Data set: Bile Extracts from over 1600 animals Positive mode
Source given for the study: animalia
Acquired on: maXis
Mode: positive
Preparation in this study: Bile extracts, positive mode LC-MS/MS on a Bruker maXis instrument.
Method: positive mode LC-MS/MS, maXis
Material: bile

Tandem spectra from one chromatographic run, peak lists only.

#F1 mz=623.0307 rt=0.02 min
dominant [> 40 %]: 540.0062 623.0322
intermediate [10–40 %]: 331.9508 351.9577 393.9690 413.9748 415.9695 455.9872 475.9930 477.9867 541.0059 558.0147
minor [≤ 10 %]: 125.9873 204.9707 269.9346 274.9316 287.9444 289.9397 290.9262 291.9396 309.9466 311.9450 333.9413 353.9510 373.9618 391.9745 395.9691 411.9797 414.9706 457.9837 478.9876 496.0018 542.0141 559.0168

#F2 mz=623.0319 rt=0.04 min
dominant [> 40 %]: 477.9882 540.0055 623.0330
intermediate [10–40 %]: 331.9533 393.9715 413.9778 415.9702 455.9860 475.9928 541.0120 558.0200
minor [≤ 10 %]: 204.9718 248.9784 269.9303 287.9434 289.9421 290.9249 291.9380 329.9596 333.9529 351.9593 352.9479 353.9565 373.9688 395.9674 416.9542 457.9825 476.9971 478.9874 559.0180 602.0217

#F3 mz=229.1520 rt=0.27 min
dominant [> 40 %]: 142.0814 229.1514
intermediate [10–40 %]: 114.0487
minor [≤ 10 %]: 98.0549 114.0880 124.0700 143.0859

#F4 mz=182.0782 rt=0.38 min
dominant [> 40 %]: 95.0403 119.0439 123.0412 136.0721
intermediate [10–40 %]: 100.0311 107.0436 138.1233 147.0436 152.0460
minor [≤ 10 %]: 94.9988 96.0235 97.0842 103.0453 109.0527 111.0432 118.0595 120.0508 121.0609 137.0625 137.0817 137.1031 138.0866 147.0094 148.0973 151.0864 154.1000 163.0738 165.0567 178.0578

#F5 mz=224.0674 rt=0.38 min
dominant [> 40 %]: 110.0661 192.0412
intermediate [10–40 %]: 111.0578 111.0730 112.0770 121.0606 125.0658 193.0467 209.1308
minor [≤ 10 %]: 103.0608 108.0751 110.0127 124.0419 128.0745 133.0357 135.0821 140.0662 149.0173 150.0608 151.0356 152.1210 154.0752 162.0661 165.0125 166.0913 176.0783 177.1015 177.1199 180.0856 182.0455 187.0893 190.0434 193.0727 206.0592 207.0809 222.0842

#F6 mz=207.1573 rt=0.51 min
dominant [> 40 %]: 150.1009
intermediate [10–40 %]: 135.0776 148.0803 148.1034 164.1152 176.0645
minor [≤ 10 %]: 96.0750 108.0777 109.1236 123.0861 131.0675 149.0910 151.1022 162.0560 163.0854 164.0849 172.1178 188.1359 190.1322 191.0621 191.0890 194.0710 205.1067

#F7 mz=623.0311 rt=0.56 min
dominant [> 40 %]: 477.9895 540.0053 558.0164 623.0319
intermediate [10–40 %]: 331.9435 393.9663 413.9622 413.9797 415.9713 455.9899 457.9830 475.9923 541.0027
minor [≤ 10 %]: 125.9877 167.9983 204.9745 227.9869 267.9394 269.9366 274.9347 287.9424 289.9401 290.9240 291.9415 309.9543 329.9594 333.9484 349.9629 351.9553 353.9516 373.9605 394.9638 395.9588 414.9557 478.9913 559.0197

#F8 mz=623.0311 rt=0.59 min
dominant [> 40 %]: 477.9883 540.0060 623.0296
intermediate [10–40 %]: 331.9509 393.9632 413.9772 415.9703 455.9871 475.9915 541.0140 558.0167
minor [≤ 10 %]: 125.9861 245.9366 269.9366 274.9239 287.9410 289.9370 290.0070 291.9382 311.9510 329.9575 333.9490 351.9608 353.9510 354.9403 373.9570 395.9664 457.9853 478.9807 539.9233 559.0168

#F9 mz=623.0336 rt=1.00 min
dominant [> 40 %]: 540.0062 623.0326
intermediate [10–40 %]: 331.9529 393.9683 413.9767 415.9719 455.9868 475.9920 477.9884 541.0036 558.0185
minor [≤ 10 %]: 204.9691 245.9344 269.9351 274.9318 287.9426 289.9388 290.9240 291.9363 311.9517 329.9575 333.9501 351.9570 353.9551 373.9664 391.9765 395.9675 411.9798 416.9544 457.9816 478.9839 559.0148

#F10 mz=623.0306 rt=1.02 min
dominant [> 40 %]: 477.9900 540.0060 623.0311
intermediate [10–40 %]: 331.9532 351.9619 393.9710 413.9769 415.9727 455.9843 475.9933 541.0071 558.0180
minor [≤ 10 %]: 125.9882 204.9722 245.9326 247.9314 269.9343 274.9294 287.9395 289.9445 290.9228 291.9393 311.9486 329.9547 333.9461 352.9406 353.9552 391.9691 395.9716 411.9781 416.9670 457.9792 478.9818 559.0238

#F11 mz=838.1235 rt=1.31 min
dominant [> 40 %]: 622.0285
intermediate [10–40 %]: 144.0726 217.0946 623.0273
minor [≤ 10 %]: 218.0856 540.0065 621.9505 805.3081

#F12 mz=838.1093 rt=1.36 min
dominant [> 40 %]: 622.0343
intermediate [10–40 %]: 144.0760 217.0957 218.0998 623.0352
minor [≤ 10 %]: 145.0797 200.0720 203.1382 213.0683 216.9894 299.0592 539.9997 621.8551 622.9617

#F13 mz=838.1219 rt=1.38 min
dominant [> 40 %]: 144.0775 622.0331
intermediate [10–40 %]: 217.0957 623.0351
minor [≤ 10 %]: 145.0900 171.1026 225.0440 381.1462 540.0114 558.0572 619.1526

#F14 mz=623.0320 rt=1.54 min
dominant [> 40 %]: 477.9901 540.0063 623.0312
intermediate [10–40 %]: 393.9710 413.9743 415.9711 455.9882 475.9947 558.0173
minor [≤ 10 %]: 125.9872 204.9725 245.9340 247.9316 269.9307 287.9456 289.9438 290.9290 291.9382 309.9492 311.9455 329.9583 331.9554 332.9447 333.9482 349.9640 351.9516 352.9320 353.9532 371.9727 391.9720 414.9664 456.9904 457.9795 478.9869 541.0058 559.0176

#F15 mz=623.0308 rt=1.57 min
dominant [> 40 %]: 540.0074 623.0323
intermediate [10–40 %]: 331.9530 351.9579 393.9702 413.9788 415.9699 455.9879 475.9947 477.9852 541.0043 558.0164
minor [≤ 10 %]: 204.9748 245.9377 247.9291 269.9369 287.9453 289.9408 290.0082 290.9301 291.9302 311.9435 329.9590 333.9486 349.9613 352.9403 353.9573 373.9651 391.9753 394.9696 395.9722 416.9706 457.9872 478.9810 539.8571 559.0212

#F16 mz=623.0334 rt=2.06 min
dominant [> 40 %]: 540.0068 623.0308
intermediate [10–40 %]: 331.9573 393.9698 413.9772 415.9673 455.9826 475.9933 477.9926 541.0117 558.0167
minor [≤ 10 %]: 125.9844 245.9331 269.9350 274.9328 285.9526 287.9459 289.9424 290.9265 291.9369 311.9473 329.9613 333.9483 351.9578 352.9417 353.9525 354.9400 371.9670 373.9589 394.9739 395.9666 457.9836 478.9893 495.9918 559.0298

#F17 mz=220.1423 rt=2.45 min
dominant [> 40 %]: 159.0884
intermediate [10–40 %]: 117.0654 150.0640 160.0948 188.0867 188.1121 189.1179 201.1015
minor [≤ 10 %]: 103.0466 105.0562 115.0549 116.0485 121.0285 134.0909 146.0766 160.0398 162.0514 162.0892 171.0517 178.0919 185.0699 187.0861 189.0933 202.0995 202.1315

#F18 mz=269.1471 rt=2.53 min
dominant [> 40 %]: 150.0520 196.0579 206.1129 234.1105
intermediate [10–40 %]: 138.0499 165.0598 166.0467 166.0841 167.0571 177.0630 178.0439 178.1306 214.0680 233.1287 269.1475
minor [≤ 10 %]: 95.0681 122.0596 126.0565 137.0445 147.0723 148.0699 153.0959 164.0612 178.0825 179.1028 182.0590 197.0319 210.0659 222.1263 228.1148 229.0944 235.1084 251.1117 251.1410 252.1100 252.1594

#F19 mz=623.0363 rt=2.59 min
dominant [> 40 %]: 477.9862 540.0082 623.0336
intermediate [10–40 %]: 331.9560 393.9734 413.9794 415.9691 455.9916 475.9944 541.0118 558.0196
minor [≤ 10 %]: 125.9784 204.9733 269.9359 289.9381 290.9203 291.9417 292.9252 309.9506 329.9588 333.9503 349.9642 351.9585 352.9388 353.9489 373.9673 395.9550 411.9817 414.9713 416.9585 457.9860 478.9796 495.9843 559.0182

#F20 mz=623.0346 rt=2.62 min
dominant [> 40 %]: 477.9883 540.0074 623.0345
intermediate [10–40 %]: 331.9542 393.9714 413.9771 415.9771 455.9879 475.9973 541.0175 558.0182
minor [≤ 10 %]: 245.9380 248.9871 267.9442 269.9333 287.9466 288.9296 289.9442 311.9502 329.9558 351.9628 352.9445 373.9609 395.9734 414.9597 416.9570 457.9893 478.9892 494.0105 557.9396 559.0196

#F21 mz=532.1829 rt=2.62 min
dominant [> 40 %]: 254.0975
intermediate [10–40 %]: 155.0295 255.1004 301.0674
minor [≤ 10 %]: 186.0401 272.1065 302.0715

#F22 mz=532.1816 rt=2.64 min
dominant [> 40 %]: 254.0985 301.0723
intermediate [10–40 %]: 155.0271
minor [≤ 10 %]: 255.1014 302.0714

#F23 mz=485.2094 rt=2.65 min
dominant [> 40 %]: 254.0977
intermediate [10–40 %]: 155.0256 255.0963
minor [≤ 10 %]: 114.0622 136.0454 174.1031 179.1250 181.0571 184.0669 196.1432 200.1030 202.0968 205.1023 209.1004 230.0913 235.0719 239.0608 252.1361 256.0848 275.0882 290.0399 306.0718 310.1144 314.0805 326.1754 353.0667 363.1922 371.0865 380.1256 387.2512 391.1021 425.1282 439.0910 455.0770 468.1716 483.2149

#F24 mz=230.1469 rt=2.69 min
dominant [> 40 %]: 129.0497
intermediate [10–40 %]: 114.0254 128.0407 144.0724
minor [≤ 10 %]: 100.0371 101.0208 109.0575 110.0551 112.1075 114.0518 115.0214 115.0419 128.0089 130.0474 142.1136 145.0735 147.0775 149.0016 160.0824 169.0717 170.0755 171.0937 184.1100 186.1605 188.1037 194.9942 200.0942 201.0934 228.0761 228.1046

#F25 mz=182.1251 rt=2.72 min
dominant [> 40 %]: 124.0456 138.0605 139.0688 182.1259
intermediate [10–40 %]: 112.1055 126.0581 140.0743 152.0771 153.0856 154.0875
minor [≤ 10 %]: 96.0212 97.9650 98.0629 100.0682 110.0396 110.0943 112.0841 122.0904 124.0719 125.0480 135.0931 139.0333 147.0820 167.0645 168.0670 175.9774

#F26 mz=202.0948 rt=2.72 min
dominant [> 40 %]: 187.0715 202.0942
intermediate [10–40 %]: 130.0577 132.0779 146.0561 160.0612 186.0662 188.0719
minor [≤ 10 %]: 117.0490 118.0501 119.0436 131.0604 133.0831 144.0390 146.0151 148.0686 157.0595 159.0540 159.0753 170.0637 172.0575 174.1040 175.0851 188.0389 199.0742 200.0759

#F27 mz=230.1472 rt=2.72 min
dominant [> 40 %]: 129.0488 144.0744
intermediate [10–40 %]: 114.0266 128.0394
minor [≤ 10 %]: 104.0500 115.0270 124.0930 128.9432 142.0473 142.1207 157.0733 158.0643 185.0650 187.0930 189.0672 190.0882 198.0653 199.0157 200.0716 201.0580 202.0370 209.0587 212.0719 214.1349 230.1488

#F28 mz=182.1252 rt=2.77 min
dominant [> 40 %]: 124.0452 139.0702
intermediate [10–40 %]: 126.0612 138.0615 140.0743 152.0768 153.0876 182.1250
minor [≤ 10 %]: 111.0735 112.1089 125.0460 154.1328

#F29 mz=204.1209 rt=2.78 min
dominant [> 40 %]: 187.0712 202.0950
intermediate [10–40 %]: 117.0516 130.0582 132.0766 146.0550 160.0601 175.0846 186.0633 188.0724
minor [≤ 10 %]: 100.9908 103.0561 104.1071 105.0655 106.0681 109.0742 115.0380 115.0504 119.0486 133.0750 145.0493 147.0719 156.1730 158.0554 158.1084 159.0592 164.0552 171.0618 173.0730 174.0685 174.0988 186.0286 187.0143 189.0701 200.0791 201.0828

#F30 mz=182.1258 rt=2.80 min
dominant [> 40 %]: 124.0465 139.0699
intermediate [10–40 %]: 126.0626 138.0598 140.0756 153.0854 182.1263
minor [≤ 10 %]: 125.0513 152.0789 154.1196

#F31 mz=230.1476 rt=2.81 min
dominant [> 40 %]: 114.0276 129.0482 137.0556 144.0718
intermediate [10–40 %]: 128.0394 129.0177
minor [≤ 10 %]: 99.0594 100.0318 101.0156 106.0544 110.0966 112.0697 113.9763 115.0348 138.0632 145.0790 160.0944 166.1189 169.0603 178.0467 179.0500 184.0843 184.1045 186.0345 211.1348 215.1217 228.1317

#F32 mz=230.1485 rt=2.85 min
dominant [> 40 %]: 114.0246 129.0485
intermediate [10–40 %]: 128.0409 130.0485 137.0542 144.0734
minor [≤ 10 %]: 98.0576 100.0357 109.0569 112.0660 112.0999 113.0311 114.9983 115.0310 126.1293 129.0078 154.0811 156.0941 158.0557 159.0862 169.0677 175.1053 176.1335 176.2140 179.1449 184.0575 184.0824 186.1031 189.0998 193.0887 203.0757 204.0741 211.1327 215.0883 223.0853 228.1398

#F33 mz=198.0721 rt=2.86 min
dominant [> 40 %]: 138.0518
intermediate [10–40 %]: 137.0560 139.0532
minor [≤ 10 %]: 106.0239 109.0646 110.0418 111.9687 112.1029 117.0538 120.0412 123.0452 128.9801 135.0825 140.0432 140.0573 151.0407 154.0499 154.1146 159.0894 171.0582 183.0955 186.0003 194.0719 196.0866 196.1116

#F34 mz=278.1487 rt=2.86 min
dominant [> 40 %]: 191.1016
intermediate [10–40 %]: 121.0610 124.0815 130.0531 156.0063 176.0779 190.0511 190.0961 200.1164 204.0424 213.1122 218.1114 246.1206
minor [≤ 10 %]: 108.0387 120.0738 161.0665 161.1018 167.0821 174.0542 175.0797 178.0882 186.0915 187.1106 188.1136 190.1348 191.0433 192.1034 201.1283 202.1208 204.1353 205.1023 206.0814 218.0488 245.1047 248.0671 260.1288

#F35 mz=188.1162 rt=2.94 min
dominant [> 40 %]: 117.0534 132.0757
intermediate [10–40 %]: 105.0634 145.0581 172.0899 188.1183
minor [≤ 10 %]: 99.0982 100.0366 101.0830 104.0410 104.0572 107.0636 115.0537 118.0575 130.0621 131.0416 132.0526 143.0685 144.0767 150.0824 151.0813 157.0604 159.0839 162.0477 168.0549 171.0858 175.1081 183.0936 186.1173

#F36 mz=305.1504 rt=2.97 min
dominant [> 40 %]: 187.0849 305.1475
intermediate [10–40 %]: 145.0695 173.0668 188.0882 191.0797 205.0952 245.1336 275.1418 287.1325 289.1458
minor [≤ 10 %]: 114.0639 121.0588 148.1017 151.0735 162.0922 172.1074 185.0756 188.0712 189.0918 198.0937 213.1003 214.1041 227.0919 229.1077 231.0942 240.0999 247.1118 247.1442 257.1153 259.1623 260.0906 261.1349 288.1352 290.1448 303.1565

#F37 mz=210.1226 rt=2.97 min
dominant [> 40 %]: 210.1249
intermediate [10–40 %]: 120.0742
minor [≤ 10 %]: 100.0670 108.0324 111.0753 121.0618 135.0887 136.0620 150.0914 151.1233 152.1451 153.0728 154.0621 159.0432 162.1290 164.0683 166.0756 169.0434 169.0764 170.0632 172.1445 176.1437 179.0196 180.0470 180.1468 182.0880 185.0325 185.0697 186.0757 195.0789 196.1150 200.0965 201.1053 208.1711

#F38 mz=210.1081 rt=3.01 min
dominant [> 40 %]: 103.0451 108.0778 111.0527 128.1301 150.0949 164.0627 164.1215 172.0804 177.1298 179.1477 182.0902 185.0625 192.1452 194.0929 199.1266 200.1002
intermediate [10–40 %]: 98.0893 124.0699 126.0576 134.0899 137.0799 138.0866 139.0626 139.1274 146.0544 152.0763 157.0797 162.0374 162.0787 162.1303 166.0506 168.0591 174.0899

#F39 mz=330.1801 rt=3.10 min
dominant [> 40 %]: 215.1037 216.1088 330.1810
intermediate [10–40 %]: 220.1432
minor [≤ 10 %]: 137.0396 138.0517 144.0752 158.0689 177.0865 180.0691 181.0452 189.1188 193.1167 194.1172 197.0814 197.1164 201.0692 201.0898 214.0942 217.0958 223.0916 228.0938 229.0983 233.0411 234.0350 238.0922 240.1071 242.1176 246.0908 273.1300 283.0735 283.1509 284.1689 287.0962 298.1523 328.1740

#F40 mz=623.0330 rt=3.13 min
dominant [> 40 %]: 540.0068 623.0332
intermediate [10–40 %]: 331.9553 351.9604 393.9691 413.9769 415.9702 455.9890 475.9934 477.9873 541.0053 558.0163
minor [≤ 10 %]: 125.9883 204.9674 245.9332 247.9335 267.9424 269.9305 274.9311 287.9465 289.9402 290.9272 291.9421 292.9211 309.9522 311.9475 329.9570 352.9412 353.9585 373.9553 395.9637 411.9819 416.9681 457.9875 478.9857 559.0252
